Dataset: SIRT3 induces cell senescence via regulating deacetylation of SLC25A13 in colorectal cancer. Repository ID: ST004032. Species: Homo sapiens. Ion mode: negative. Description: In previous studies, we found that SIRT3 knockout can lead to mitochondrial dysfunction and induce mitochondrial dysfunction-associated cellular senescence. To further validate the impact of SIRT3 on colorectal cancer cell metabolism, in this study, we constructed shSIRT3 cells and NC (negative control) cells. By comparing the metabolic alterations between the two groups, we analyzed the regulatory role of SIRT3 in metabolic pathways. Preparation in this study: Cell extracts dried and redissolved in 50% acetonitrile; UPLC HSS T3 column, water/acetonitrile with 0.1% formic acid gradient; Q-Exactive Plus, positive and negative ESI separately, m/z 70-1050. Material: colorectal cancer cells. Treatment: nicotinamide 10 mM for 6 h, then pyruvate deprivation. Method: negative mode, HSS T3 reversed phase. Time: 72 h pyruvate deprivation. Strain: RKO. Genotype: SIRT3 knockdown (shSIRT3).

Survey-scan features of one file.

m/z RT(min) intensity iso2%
89.023 6.86 1.6e7 -
146.937 6.90 2.5e6 -
89.023 6.98 2.2e7 -
88.986 7.05 2.5e7 -
89.023 7.07 2.2e7 -
241.898 7.10 2.8e6 -
146.937 7.13 2.5e6 -
146.937 7.20 2.4e6 -
89.023 7.22 1.9e7 -
88.986 7.30 2.4e7 -
89.023 7.57 4.4e6 -
89.023 7.76 1.4e7 -
88.986 8.01 2.7e7 -
89.023 8.01 2.0e7 -
231.930 8.01 3.9e6 -
128.033 8.02 5.3e6 -
207.930 8.02 5.1e6 -
134.045 8.02 2.4e6 -
88.986 8.04 3.0e7 -
235.925 8.04 8.8e6 2
312.094 8.04 3.4e6 -
267.072 8.09 3.0e8 1
282.083 8.09 1.5e8 -
550.163 8.09 5.4e7 4
535.152 8.09 3.5e7 4
611.179 8.09 1.8e7 6
565.174 8.09 1.6e7 -
818.243 8.09 1.4e7 -
328.089 8.09 1.1e7 -
833.254 8.09 1.0e7 -
135.029 8.09 8.8e6 -
306.075 8.09 7.4e6 4
266.088 8.09 7.3e6 -
347.038 8.09 6.1e6 -
330.068 8.09 5.2e6 -
150.040 8.09 4.3e6 -
848.265 8.09 3.9e6 -
268.069 8.09 3.5e6 -
630.129 8.09 3.2e6 -
803.232 8.09 3.0e6 -
